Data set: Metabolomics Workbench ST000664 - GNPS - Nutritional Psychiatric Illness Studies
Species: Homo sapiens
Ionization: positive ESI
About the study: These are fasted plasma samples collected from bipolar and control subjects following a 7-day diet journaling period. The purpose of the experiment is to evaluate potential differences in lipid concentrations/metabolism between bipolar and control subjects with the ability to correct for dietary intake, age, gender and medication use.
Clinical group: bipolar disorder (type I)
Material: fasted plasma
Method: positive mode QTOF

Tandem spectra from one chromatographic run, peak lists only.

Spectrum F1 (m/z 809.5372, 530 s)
59.0630 ... 1257
184.0732 ... 2911
184.9876 ... 656
185.0716 ... 1213
494.4362 ... 858
536.4598 ... 596
538.4540 ... 896
563.4570 ... 764
604.5368 ... 633
626.5070 ... 644
626.5739 ... 1645
626.6088 ... 1127
647.5564 ... 9999
647.5908 ... 795
648.5547 ... 2189
703.5248 ... 853
705.5809 ... 683
749.4862 ... 1057
749.5213 ... 1057
749.5464 ... 792
750.5189 ... 1826
750.5795 ... 4873

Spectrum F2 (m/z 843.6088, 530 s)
59.0632 ... 469
184.0727 ... 686
217.0173 ... 1598
218.0224 ... 515
218.9392 ... 61
219.0248 ... 63
341.3214 ... 51
647.5115 ... 105
647.5573 ... 81
647.5869 ... 73
648.5542 ... 633
649.5617 ... 2312
663.5107 ... 62
723.5294 ... 109
723.5542 ... 62
724.5403 ... 92
778.6370 ... 57
783.5669 ... 77
785.5839 ... 321
840.9188 ... 90
843.6025 ... 9999

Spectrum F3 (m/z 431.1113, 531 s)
116.9675 ... 1636
134.9768 ... 282
152.9838 ... 128
152.9929 ... 128
166.0963 ... 214
195.0351 ... 7514
237.0817 ... 9999
431.1072 ... 1070

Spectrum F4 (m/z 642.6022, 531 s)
71.0874 ... 111
95.0866 ... 117
123.1166 ... 102
267.2678 ... 476
285.2783 ... 354
340.2175 ... 226
341.3029 ... 8027
605.6139 ... 241
607.5598 ... 9999
609.1752 ... 137
625.5711 ... 814
642.5961 ... 1054

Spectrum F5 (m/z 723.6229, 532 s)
59.0626 ... 501
323.2244 ... 6907
341.2359 ... 1642
341.3038 ... 392
369.3489 ... 246
370.3586 ... 141
379.2514 ... 1035
397.2655 ... 438
603.4964 ... 255
607.4885 ... 417
608.5688 ... 181
663.5193 ... 9999
681.4976 ... 159
681.5201 ... 604
706.4984 ... 1234
721.2186 ... 164
723.6158 ... 2275

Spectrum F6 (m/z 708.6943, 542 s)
59.0631 ... 1205
263.2397 ... 96
264.2682 ... 106
409.3304 ... 704
411.3460 ... 1689
435.3465 ... 1551
437.3612 ... 868
439.3765 ... 231
463.3769 ... 647
465.3920 ... 329
491.4074 ... 103
521.4534 ... 266
547.4704 ... 1560
549.4863 ... 1097
575.5002 ... 1045
603.5305 ... 278
632.6317 ... 408
648.5598 ... 199
649.5607 ... 107
650.6418 ... 114
691.5858 ... 119
708.6932 ... 9999

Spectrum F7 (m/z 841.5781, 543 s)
184.0728 ... 346
217.0179 ... 5507
647.5562 ... 9999
783.5712 ... 201
841.5817 ... 9203

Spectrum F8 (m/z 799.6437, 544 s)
59.0625 ... 1712
184.0733 ... 4927
217.0171 ... 8384
218.0281 ... 447
393.0410 ... 438
411.0473 ... 9999
412.0518 ... 1565
587.0790 ... 276
605.0768 ... 3200
606.0669 ... 584
606.0923 ... 400
647.5573 ... 306
695.5332 ... 240
695.6058 ... 206
700.6090 ... 275
737.4377 ... 221
739.5161 ... 548
739.5618 ... 327
748.5067 ... 320

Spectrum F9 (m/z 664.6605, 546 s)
264.2679 ... 832
266.2823 ... 329
278.2834 ... 3237
282.2793 ... 155
292.3027 ... 213
296.2931 ... 530
368.3891 ... 126
616.6476 ... 111
628.6353 ... 1031
646.6461 ... 9999
647.5393 ... 120
664.6556 ... 1853

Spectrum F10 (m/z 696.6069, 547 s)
293.2079 ... 487
311.2245 ... 489
339.2921 ... 774
341.3026 ... 618
369.3552 ... 1742
397.3315 ... 1059
411.3325 ... 663
423.3445 ... 1456
425.3622 ... 782
437.3655 ... 655
439.3836 ... 814
451.3826 ... 493
535.4711 ... 1199
549.4871 ... 1186
563.5044 ... 500
577.5225 ... 481
579.5417 ... 696
581.5427 ... 4902
678.6823 ... 875
679.5669 ... 495
686.6487 ... 580
696.6078 ... 9999

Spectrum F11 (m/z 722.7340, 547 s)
59.0629 ... 3611
263.2365 ... 521
423.3494 ... 923
425.3619 ... 4929
435.3546 ... 571
437.3649 ... 1400
449.3587 ... 3350
451.3733 ... 2895
463.3811 ... 4727
465.3876 ... 729
477.3975 ... 1014
547.4775 ... 891
561.4852 ... 9999
575.5005 ... 4182
589.5096 ... 664
607.5555 ... 791
646.6394 ... 1193
664.6516 ... 583
704.6859 ... 789
705.4794 ... 862
705.5048 ... 903
705.5681 ... 474

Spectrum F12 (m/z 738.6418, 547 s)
57.0750 ... 758
59.0635 ... 6035
100.1141 ... 2636
369.3643 ... 5065
579.5389 ... 3624
620.5099 ... 9999
656.6145 ... 1286
703.5436 ... 1331
703.5601 ... 665
703.5720 ... 2661
703.5826 ... 1331
